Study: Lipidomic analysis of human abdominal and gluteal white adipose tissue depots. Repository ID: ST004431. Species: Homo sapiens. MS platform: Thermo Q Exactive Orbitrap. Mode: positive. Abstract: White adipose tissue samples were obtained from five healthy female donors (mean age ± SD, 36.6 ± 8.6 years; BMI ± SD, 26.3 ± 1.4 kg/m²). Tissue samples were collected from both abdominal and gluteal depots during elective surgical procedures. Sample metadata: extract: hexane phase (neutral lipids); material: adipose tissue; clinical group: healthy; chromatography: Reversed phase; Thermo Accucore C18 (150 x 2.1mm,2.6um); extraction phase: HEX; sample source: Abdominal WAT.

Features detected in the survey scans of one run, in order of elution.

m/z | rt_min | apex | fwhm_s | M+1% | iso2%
315.2538 | 26.94 | 1.5e5 | 410 | - | -
826.7003 | 26.94 | 1.5e5 | 336 | - | -
773.2765 | 26.94 | 1.0e5 | 121 | - | -
251.2011 | 26.99 | 3.9e5 | 531 | - | -
698.2568 | 26.99 | 3.6e5 | 520 | - | -
978.9443 | 26.99 | 3.2e5 | 30 | 71 | -
801.6963 | 26.99 | 1.6e5 | 299 | - | -
663.4553 | 27.03 | 7.6e5 | 615 | - | -
922.9186 | 27.03 | 2.2e5 | 13 | - | -
626.2374 | 27.03 | 1.6e5 | 469 | - | -
550.2193 | 27.03 | 1.1e5 | 89 | - | -
300.2177 | 27.03 | 9.6e4 | 179 | - | -
1023.9317 | 27.08 | 1.1e6 | 13 | 78 | 29
1059.0079 | 27.12 | 3.1e5 | 13 | 76 | -
926.8182 | 27.12 | 1.1e5 | 119 | - | -
845.7455 | 27.12 | 8.0e4 | 32 | - | -
882.7624 | 27.17 | 1.2e6 | 387 | - | -
284.2955 | 27.17 | 4.3e5 | 523 | 23 | -
877.7293 | 27.17 | 2.5e5 | 382 | - | -
647.4607 | 27.17 | 2.1e5 | 499 | - | -
565.5686 | 27.17 | 2.0e5 | 376 | - | -
267.1726 | 27.17 | 1.9e5 | 499 | - | -
830.7310 | 27.17 | 1.6e5 | 246 | - | -
518.3709 | 27.17 | 1.0e5 | 13 | - | -
782.7235 | 27.17 | 9.5e4 | 40 | - | -
867.7433 | 27.17 | 9.4e4 | 138 | - | -
475.4157 | 27.17 | 9.3e4 | 21 | - | -
388.2553 | 27.17 | 8.6e4 | 30 | - | -
825.6968 | 27.21 | 2.5e5 | 406 | - | -
839.8370 | 27.21 | 2.3e5 | 11 | - | -
267.2325 | 27.21 | 1.2e5 | 426 | - | -
702.5385 | 27.21 | 1.1e5 | 54 | - | -
879.7441 | 27.25 | 1.1e6 | 406 | - | -
251.0008 | 27.25 | 3.2e5 | 488 | - | -
851.7141 | 27.25 | 2.7e5 | 376 | 58 | -
828.7155 | 27.25 | 2.7e5 | 376 | - | -
313.0979 | 27.25 | 1.8e5 | 475 | - | -
257.1906 | 27.25 | 1.7e5 | 493 | - | -
935.8076 | 27.25 | 8.9e4 | 88 | - | -
548.5055 | 27.30 | 8.1e5 | 426 | 40 | -
992.9605 | 27.30 | 6.8e5 | 19 | 71 | 29
1032.9921 | 27.30 | 3.7e5 | 13 | 73 | -
997.9163 | 27.30 | 2.5e5 | 16 | 71 | -
287.2224 | 27.30 | 1.3e5 | 410 | - | -
282.2799 | 27.30 | 1.1e5 | 113 | - | -
271.1899 | 27.30 | 8.8e4 | 32 | - | -
479.2631 | 27.30 | 8.1e4 | 16 | - | -
417.8186 | 27.30 | 8.0e4 | 32 | - | -
371.3166 | 27.34 | 1.1e6 | 515 | - | -
286.9589 | 27.34 | 3.4e5 | 374 | - | -
255.2325 | 27.34 | 2.2e5 | 567 | - | -
288.9560 | 27.34 | 1.3e5 | 355 | - | -
475.3110 | 27.34 | 1.2e5 | 366 | - | -
896.8814 | 27.34 | 1.0e5 | 11 | - | -
453.3991 | 27.34 | 9.4e4 | 158 | - | -
1073.0235 | 27.39 | 5.3e5 | 16 | 76 | 27
420.3201 | 27.39 | 2.2e5 | 520 | - | -
1077.9788 | 27.39 | 1.9e5 | 11 | - | -
1153.1214 | 27.39 | 1.8e5 | 43 | 75 | -
340.2939 | 27.39 | 9.7e4 | 131 | - | -
446.2760 | 27.43 | 1.4e6 | 586 | 29 | -
855.7428 | 27.43 | 8.0e5 | 400 | 60 | -
341.0944 | 27.43 | 8.2e4 | 78 | - | -
327.0788 | 27.48 | 1.6e6 | 507 | - | -
314.1475 | 27.48 | 3.3e5 | 493 | - | -
419.2482 | 27.48 | 3.3e5 | 594 | - | -
280.1631 | 27.48 | 3.3e5 | 499 | - | -
433.3325 | 27.48 | 1.9e5 | 515 | - | -
432.3330 | 27.48 | 1.2e5 | 415 | - | -
442.3710 | 27.48 | 1.1e5 | 412 | - | -
854.8081 | 27.48 | 9.2e4 | 30 | - | -
1047.0080 | 27.52 | 7.3e5 | 14 | 68 | -
438.3801 | 27.52 | 5.6e5 | 586 | - | -
424.3643 | 27.52 | 4.0e5 | 623 | - | -
1051.9631 | 27.52 | 2.7e5 | 11 | - | -
527.4361 | 27.52 | 1.7e5 | 477 | - | -
861.7766 | 27.52 | 9.2e4 | 27 | - | -
637.3067 | 27.57 | 2.3e5 | 507 | - | -
411.1731 | 27.57 | 1.9e5 | 485 | - | -
835.7605 | 27.57 | 1.1e5 | 57 | - | -
892.8346 | 27.57 | 8.4e4 | 43 | - | -
674.7764 | 27.57 | 7.7e4 | 16 | - | -
291.2536 | 27.61 | 2.7e5 | 578 | - | -
274.8819 | 27.61 | 1.2e5 | 366 | - | -
896.7739 | 27.61 | 1.1e5 | 70 | - | -
390.3226 | 27.61 | 1.0e5 | 233 | - | -
332.8406 | 27.61 | 9.2e4 | 117 | - | -
371.1020 | 27.61 | 8.7e4 | 59 | - | -
372.3204 | 27.66 | 2.8e5 | 520 | - | -
376.2704 | 27.66 | 1.7e5 | 461 | - | -
427.8476 | 27.66 | 1.7e5 | 451 | - | -
341.2331 | 27.66 | 9.9e4 | 27 | - | -
381.2260 | 27.70 | 8.9e4 | 21 | - | -
371.3275 | 27.70 | 8.0e4 | 32 | - | -
526.4328 | 27.75 | 5.0e5 | 586 | - | -
646.3815 | 27.75 | 3.7e5 | 583 | - | -
674.4129 | 27.75 | 2.0e5 | 523 | - | -
1020.9920 | 27.75 | 1.2e5 | 16 | 68 | -
557.4464 | 27.75 | 8.6e4 | 83 | - | -
687.2030 | 27.75 | 8.5e4 | 27 | - | -
279.1598 | 27.79 | 1.7e6 | 507 | - | -
447.3480 | 27.79 | 3.4e5 | 499 | - | -
425.3659 | 27.79 | 1.3e5 | 440 | - | -
587.5474 | 27.79 | 1.1e5 | 432 | - | -
638.3105 | 27.79 | 9.9e4 | 59 | - | -
478.1796 | 27.79 | 9.3e4 | 160 | - | -
531.4097 | 27.84 | 9.9e4 | 61 | - | -
261.2220 | 27.84 | 8.4e4 | 40 | - | -
452.3231 | 27.88 | 8.2e5 | 599 | - | -
419.3166 | 27.88 | 7.8e5 | 507 | - | -
647.3852 | 27.88 | 1.4e5 | 429 | - | -
614.5690 | 27.88 | 9.5e4 | 336 | - | -
363.1725 | 27.88 | 8.9e4 | 109 | - | -
276.8792 | 27.88 | 7.8e4 | 40 | - | -
479.2631 | 27.88 | 7.3e4 | 16 | - | -
264.8532 | 27.88 | 7.1e4 | 45 | - | -
313.1441 | 27.93 | 1.5e6 | 509 | - | -
418.2446 | 27.93 | 1.4e6 | 588 | - | -
402.8254 | 27.93 | 1.9e5 | 374 | - | -
388.3433 | 27.93 | 1.7e5 | 475 | - | -
483.4099 | 27.93 | 1.7e5 | 504 | - | -
642.5333 | 27.93 | 1.1e5 | 418 | - | -
333.3007 | 27.93 | 1.1e5 | 410 | - | -
351.2535 | 27.93 | 1.1e5 | 67 | - | -
619.3536 | 27.93 | 1.0e5 | 251 | - | -
665.4623 | 27.93 | 1.0e5 | 236 | - | -
698.5946 | 27.93 | 8.6e4 | 91 | - | -
486.3803 | 27.93 | 8.2e4 | 24 | - | -
864.7659 | 27.97 | 2.0e5 | 496 | - | -
259.1911 | 27.97 | 1.8e5 | 456 | - | -
363.2537 | 27.97 | 1.6e5 | 440 | - | -
903.7480 | 27.97 | 1.4e5 | 385 | - | -
263.0822 | 27.97 | 1.2e5 | 198 | - | -
448.3516 | 27.97 | 1.1e5 | 328 | - | -
919.8158 | 27.97 | 1.0e5 | 216 | - | -
550.4926 | 27.97 | 8.5e4 | 13 | - | -
736.6109 | 27.97 | 8.4e4 | 54 | - | -
370.1293 | 28.02 | 2.2e5 | 520 | - | -
1075.0394 | 28.02 | 2.1e5 | 11 | - | -
312.3268 | 28.02 | 1.6e5 | 501 | - | -
702.5382 | 28.02 | 1.1e5 | 293 | - | -
518.4071 | 28.02 | 1.0e5 | 211 | - | -
327.0089 | 28.06 | 1.7e6 | 501 | - | -
329.0058 | 28.06 | 1.6e6 | 504 | - | -
512.4171 | 28.06 | 3.5e5 | 596 | - | -
644.4955 | 28.06 | 1.3e5 | 440 | - | -
835.7622 | 28.06 | 9.0e4 | 45 | - | -
871.7164 | 28.06 | 8.9e4 | 72 | - | -
331.0029 | 28.10 | 5.2e5 | 504 | - | -
291.8722 | 28.10 | 9.6e4 | 131 | - | -
886.7934 | 28.10 | 8.2e4 | 27 | - | -
312.2259 | 28.10 | 7.7e4 | 48 | - | -
294.2152 | 28.10 | 7.3e4 | 21 | - | -
464.3596 | 28.15 | 8.2e4 | 56 | - | -
392.7964 | 28.15 | 7.6e4 | 40 | - | -
251.1860 | 28.19 | 9.6e5 | 599 | - | -
273.2625 | 28.24 | 1.3e5 | 434 | - | -
836.7353 | 28.24 | 8.4e4 | 88 | - | -
518.3706 | 28.24 | 8.3e4 | 59 | - | -
369.1259 | 28.28 | 9.1e5 | 507 | - | -
328.0822 | 28.28 | 3.2e5 | 512 | - | -
256.2641 | 28.28 | 1.8e5 | 499 | - | -
269.1752 | 28.28 | 9.7e4 | 189 | - | -
540.4484 | 28.33 | 2.7e5 | 559 | - | -
654.3336 | 28.33 | 2.6e5 | 554 | - | -
268.2125 | 28.33 | 1.5e5 | 491 | - | -
251.0474 | 28.37 | 7.8e5 | 517 | - | -
273.1856 | 28.37 | 2.8e5 | 509 | - | -
309.2279 | 28.37 | 2.2e5 | 575 | - | -
400.8285 | 28.37 | 1.9e5 | 380 | - | -
878.7377 | 28.37 | 1.8e5 | 467 | - | -
470.8131 | 28.37 | 1.7e5 | 371 | - | -
359.8596 | 28.37 | 1.1e5 | 249 | - | -
504.3915 | 28.37 | 9.0e4 | 32 | - | -
334.8376 | 28.37 | 8.9e4 | 83 | - | -
627.5410 | 28.37 | 8.5e4 | 96 | - | -
780.6719 | 28.37 | 8.0e4 | 29 | - | -
556.4432 | 28.42 | 3.1e5 | 573 | - | -
328.0122 | 28.42 | 1.8e5 | 453 | - | -
325.2011 | 28.42 | 8.2e4 | 80 | - | -
422.3274 | 28.46 | 1.9e5 | 325 | - | -
536.1671 | 28.46 | 1.9e5 | 477 | - | -
270.2798 | 28.46 | 1.4e5 | 404 | - | -
272.2227 | 28.46 | 7.3e4 | 24 | - | -
437.3470 | 28.50 | 9.0e4 | 64 | - | -
701.2560 | 28.55 | 7.5e4 | 16 | - | -
552.1984 | 28.59 | 1.1e5 | 366 | - | -
655.3371 | 28.59 | 9.8e4 | 212 | - | -
371.3274 | 28.64 | 8.1e4 | 45 | - | -
271.1902 | 28.64 | 7.9e4 | 37 | - | -
532.3865 | 28.64 | 6.9e4 | 24 | - | -
252.9978 | 28.68 | 2.5e5 | 477 | - | -
289.1787 | 28.68 | 8.2e4 | 85 | - | -
341.2330 | 28.68 | 7.9e4 | 35 | - | -
652.5536 | 28.68 | 7.7e4 | 32 | - | -
272.2591 | 28.73 | 6.7e5 | 531 | - | -
299.2224 | 28.73 | 9.6e4 | 235 | - | -
336.2391 | 28.73 | 7.3e4 | 27 | - | -
275.2588 | 28.77 | 2.0e5 | 525 | - | -
282.2799 | 28.77 | 8.8e4 | 40 | - | -
655.5724 | 28.81 | 9.1e4 | 136 | - | -
429.8444 | 28.86 | 1.1e5 | 337 | - | -
656.5833 | 28.86 | 7.2e4 | 24 | - | -
335.2215 | 28.99 | 1.0e5 | 201 | - | -
531.4098 | 29.04 | 9.2e4 | 35 | - | -
446.3485 | 29.08 | 8.4e4 | 32 | - | -
257.1368 | 29.08 | 8.1e4 | 16 | - | -
371.1021 | 29.12 | 9.4e4 | 72 | - | -
687.2033 | 29.12 | 7.4e4 | 45 | - | -
439.8729 | 29.17 | 1.2e5 | 298 | - | -
337.2167 | 29.21 | 9.3e4 | 122 | - | -
371.3276 | 29.21 | 8.4e4 | 19 | - | -
263.1649 | 29.21 | 8.0e4 | 24 | - | -
341.0945 | 29.21 | 7.8e4 | 35 | - | -
686.2034 | 29.26 | 1.8e5 | 512 | - | -
289.2744 | 29.26 | 1.5e5 | 415 | - | -
862.7506 | 29.26 | 1.3e5 | 431 | - | -
495.8353 | 29.30 | 1.5e5 | 412 | - | -
298.3476 | 29.30 | 1.5e5 | 469 | - | -
557.4464 | 29.30 | 9.6e4 | 69 | - | -
836.7349 | 29.30 | 9.0e4 | 72 | - | -
565.8201 | 29.30 | 8.3e4 | 101 | - | -
369.8887 | 29.35 | 2.1e5 | 496 | - | -
563.8230 | 29.39 | 1.3e5 | 412 | - | -
615.4872 | 29.39 | 9.2e4 | 72 | - | -
518.3707 | 29.39 | 8.2e4 | 61 | - | -
260.9497 | 29.39 | 7.2e4 | 59 | - | -
613.5612 | 29.44 | 3.9e5 | 605 | - | -
604.7915 | 29.44 | 1.5e5 | 333 | - | -
356.2893 | 29.44 | 1.1e5 | 203 | - | -
388.2553 | 29.44 | 9.1e4 | 138 | - | -
792.6732 | 29.44 | 8.8e4 | 32 | - | -
754.6555 | 29.44 | 7.5e4 | 27 | - | -
656.5836 | 29.44 | 7.4e4 | 21 | - | -
284.9619 | 29.48 | 3.8e5 | 412 | - | -
513.4205 | 29.48 | 1.1e5 | 390 | - | -
416.3550 | 29.48 | 1.0e5 | 341 | - | -
820.7805 | 29.48 | 9.0e4 | 45 | - | -
276.8791 | 29.48 | 8.1e4 | 45 | - | -
736.6107 | 29.52 | 9.1e4 | 152 | - | -
265.2169 | 29.57 | 1.8e5 | 504 | - | -
351.2533 | 29.57 | 9.4e4 | 184 | - | -
437.3469 | 29.57 | 8.9e4 | 53 | - | -
489.8772 | 29.61 | 8.2e4 | 35 | - | -
369.2645 | 29.66 | 7.6e4 | 27 | - | -
496.4222 | 29.70 | 3.0e5 | 573 | - | -
344.8665 | 29.70 | 2.0e5 | 440 | - | -
497.8324 | 29.75 | 8.7e4 | 181 | - | -
538.8009 | 29.79 | 1.6e5 | 347 | - | -
267.1589 | 29.79 | 1.0e5 | 200 | - | -
486.3800 | 29.79 | 8.6e4 | 19 | - | -
257.1001 | 29.83 | 1.2e5 | 377 | - | -
317.1156 | 29.83 | 9.2e4 | 24 | - | -
931.8550 | 29.83 | 7.6e4 | 16 | - | -
268.1995 | 29.88 | 1.4e5 | 448 | - | -
363.3114 | 29.92 | 1.0e5 | 312 | - | -
504.3915 | 29.92 | 9.6e4 | 11 | - | -
330.0092 | 29.97 | 1.8e5 | 483 | - | -
341.2329 | 29.97 | 8.6e4 | 21 | - | -
263.1648 | 29.97 | 8.4e4 | 83 | - | -
464.9127 | 29.97 | 7.5e4 | 16 | - | -
508.3862 | 30.01 | 9.3e4 | 133 | - | -
565.8198 | 30.01 | 8.5e4 | 45 | - | -
468.8163 | 30.06 | 1.7e5 | 380 | - | -
478.1794 | 30.06 | 9.9e4 | 74 | - | -
835.7664 | 30.06 | 9.5e4 | 61 | - | -
282.2799 | 30.06 | 8.1e4 | 24 | - | -
575.8482 | 30.10 | 8.7e4 | 24 | - | -
252.0508 | 30.19 | 1.1e5 | 396 | - | -
891.8236 | 30.19 | 9.0e4 | 61 | - | -
740.6404 | 30.28 | 1.0e5 | 211 | - | -
522.3862 | 30.28 | 9.9e4 | 189 | - | -
468.3909 | 30.32 | 4.2e5 | 596 | - | -
571.4619 | 30.32 | 1.3e5 | 461 | - | -
648.4640 | 30.32 | 8.5e4 | 21 | - | -
885.7856 | 30.32 | 8.4e4 | 32 | - | -
455.3146 | 30.37 | 1.7e5 | 410 | - | -
550.2193 | 30.37 | 9.6e4 | 40 | - | -
365.1064 | 30.37 | 9.0e4 | 13 | - | -
312.2259 | 30.41 | 1.1e5 | 40 | - | -
627.5409 | 30.41 | 8.9e4 | 114 | - | -
592.5426 | 30.46 | 1.1e5 | 388 | - | -
528.9137 | 30.46 | 9.0e4 | 16 | - | -
725.6137 | 30.46 | 8.3e4 | 27 | - | -
457.2756 | 30.46 | 7.8e4 | 29 | - | -
549.4148 | 30.50 | 1.6e5 | 472 | - | -
404.3017 | 30.50 | 1.2e5 | 423 | - | -
504.3914 | 30.50 | 9.0e4 | 59 | - | -
260.9496 | 30.50 | 8.6e4 | 13 | - | -
764.6781 | 30.50 | 8.0e4 | 69 | - | -
309.2059 | 30.54 | 3.0e5 | 531 | - | -
469.3304 | 30.54 | 2.7e5 | 429 | 33 | -
557.4462 | 30.54 | 8.6e4 | 53 | - | -
341.0943 | 30.54 | 6.9e4 | 27 | - | -
261.2219 | 30.59 | 9.0e4 | 122 | - | -
251.1638 | 30.68 | 1.0e5 | 328 | - | -
317.1157 | 30.68 | 9.3e4 | 35 | - | -
263.0822 | 30.68 | 8.7e4 | 59 | - | -
665.4623 | 30.72 | 8.8e4 | 27 | - | -
652.5532 | 30.72 | 7.9e4 | 19 | - | -
420.9689 | 30.72 | 7.6e4 | 16 | - | -
836.7350 | 30.77 | 8.9e4 | 27 | - | -
446.3487 | 30.77 | 8.8e4 | 67 | - | -
285.2987 | 30.77 | 8.7e4 | 29 | - | -
557.8650 | 30.77 | 8.1e4 | 43 | - | -
575.8486 | 30.81 | 8.7e4 | 27 | - | -
507.8606 | 30.81 | 8.5e4 | 98 | - | -
486.3800 | 30.85 | 8.6e4 | 16 | - | -
780.6716 | 30.85 | 8.5e4 | 13 | - | -
341.2330 | 30.90 | 8.4e4 | 64 | - | -
325.2379 | 30.90 | 8.4e4 | 27 | - | -
773.2761 | 30.90 | 7.8e4 | 24 | - | -
261.0775 | 30.94 | 1.8e5 | 371 | - | -
470.3339 | 30.94 | 9.2e4 | 27 | - | -
335.2571 | 30.99 | 8.5e4 | 27 | - | -
426.2192 | 31.03 | 8.5e4 | 21 | - | -
263.1649 | 31.03 | 7.9e4 | 35 | - | -
558.5111 | 31.08 | 1.4e5 | 464 | - | -
381.2258 | 31.08 | 1.1e5 | 263 | - | -
267.1583 | 31.12 | 1.0e5 | 130 | - | -
480.8420 | 31.16 | 3.2e5 | 385 | - | -
686.4408 | 31.16 | 1.4e5 | 379 | - | -
674.7762 | 31.16 | 1.3e5 | 277 | - | -
652.5530 | 31.16 | 8.8e4 | 16 | - | -
493.3515 | 31.21 | 1.7e5 | 442 | - | -
866.7790 | 31.21 | 1.3e5 | 309 | - | -
740.6404 | 31.21 | 8.8e4 | 45 | - | -
541.4518 | 31.21 | 8.6e4 | 24 | - | -
352.9849 | 31.21 | 7.7e4 | 16 | - | -
612.1843 | 31.25 | 1.3e5 | 429 | - | -
518.4071 | 31.25 | 9.3e4 | 35 | - | -
836.7349 | 31.25 | 9.3e4 | 82 | - | -
478.1796 | 31.30 | 8.5e4 | 35 | - | -
367.2469 | 31.30 | 8.2e4 | 19 | - | -
750.7952 | 31.34 | 2.5e5 | 237 | - | -
288.2540 | 31.34 | 1.4e5 | 404 | - | -
736.6107 | 31.34 | 9.8e4 | 69 | - | -
312.2258 | 31.34 | 8.1e4 | 24 | - | -
624.2379 | 31.39 | 4.1e5 | 504 | - | -
550.2192 | 31.39 | 8.7e4 | 21 | - | -
300.2176 | 31.39 | 8.6e4 | 98 | - | -
596.4381 | 31.39 | 8.6e4 | 42 | - | -
764.6781 | 31.39 | 8.2e4 | 27 | - | -
518.8846 | 31.39 | 8.0e4 | 35 | - | -
907.8518 | 31.43 | 8.4e4 | 35 | - | -
432.2815 | 31.43 | 7.7e4 | 24 | - | -
469.3942 | 31.47 | 1.3e5 | 393 | - | -
454.2940 | 31.47 | 1.0e5 | 133 | - | -
507.8606 | 31.47 | 1.0e5 | 69 | - | -
773.2756 | 31.47 | 8.8e4 | 16 | - | -
337.2165 | 31.47 | 8.3e4 | 32 | - | -
478.8451 | 31.52 | 5.1e5 | 333 | - | -
412.8543 | 31.52 | 3.9e5 | 437 | - | -
682.8077 | 31.52 | 3.3e5 | 250 | - | -
342.8695 | 31.52 | 3.0e5 | 437 | - | -
685.4374 | 31.52 | 2.7e5 | 423 | - | -
699.2577 | 31.52 | 2.4e5 | 515 | - | -
611.1865 | 31.52 | 2.1e5 | 562 | - | -
752.7924 | 31.52 | 1.8e5 | 213 | - | -
536.8039 | 31.52 | 1.6e5 | 371 | - | -
311.2579 | 31.52 | 1.6e5 | 491 | - | -
421.8895 | 31.52 | 1.2e5 | 205 | - | -
631.8105 | 31.52 | 1.2e5 | 341 | - | -
328.3582 | 31.52 | 1.2e5 | 412 | - | -
699.7980 | 31.52 | 9.8e4 | 245 | - | -
687.2036 | 31.52 | 9.7e4 | 21 | - | -
470.3339 | 31.52 | 9.6e4 | 32 | - | -
343.1321 | 31.52 | 9.4e4 | 24 | - | -
271.1159 | 31.52 | 8.3e4 | 24 | - | -
410.8574 | 31.56 | 6.1e5 | 410 | - | -
546.8328 | 31.56 | 4.5e5 | 298 | - | -
548.8297 | 31.56 | 3.0e5 | 298 | - | -
616.8172 | 31.56 | 2.5e5 | 266 | - | -
684.8047 | 31.56 | 2.1e5 | 247 | - | -
606.7885 | 31.56 | 1.4e5 | 328 | - | -
450.8968 | 31.56 | 1.1e5 | 159 | - | -
742.7634 | 31.56 | 1.0e5 | 215 | - | -
279.1806 | 31.56 | 1.0e5 | 77 | - | -
531.4097 | 31.56 | 8.3e4 | 35 | - | -
391.1081 | 31.61 | 2.1e5 | 314 | - | -
430.2441 | 31.61 | 2.1e5 | 298 | - | -
888.7669 | 31.61 | 1.9e5 | 269 | - | -
619.3534 | 31.61 | 1.1e5 | 93 | - | -
489.8772 | 31.61 | 1.0e5 | 128 | - | -
486.3802 | 31.61 | 8.4e4 | 19 | - | -
301.9010 | 31.65 | 1.0e5 | 125 | - | -
420.3334 | 31.65 | 8.9e4 | 29 | - | -
263.0822 | 31.65 | 8.4e4 | 56 | - | -
371.1020 | 31.65 | 8.1e4 | 88 | - | -
488.9570 | 31.70 | 1.2e5 | 247 | - | -
518.3707 | 31.70 | 8.0e4 | 21 | - | -
426.2192 | 31.70 | 8.0e4 | 35 | - | -
628.4997 | 31.74 | 1.2e5 | 371 | - | -
453.3990 | 31.74 | 9.2e4 | 117 | - | -
281.1744 | 31.78 | 1.6e5 | 478 | - | -
325.2008 | 31.78 | 9.9e4 | 200 | - | -
260.9496 | 31.78 | 9.0e4 | 64 | - | -
390.3226 | 31.78 | 8.6e4 | 93 | - | -
844.7421 | 31.83 | 1.0e5 | 45 | - | -
740.7663 | 31.83 | 1.0e5 | 197 | - | -
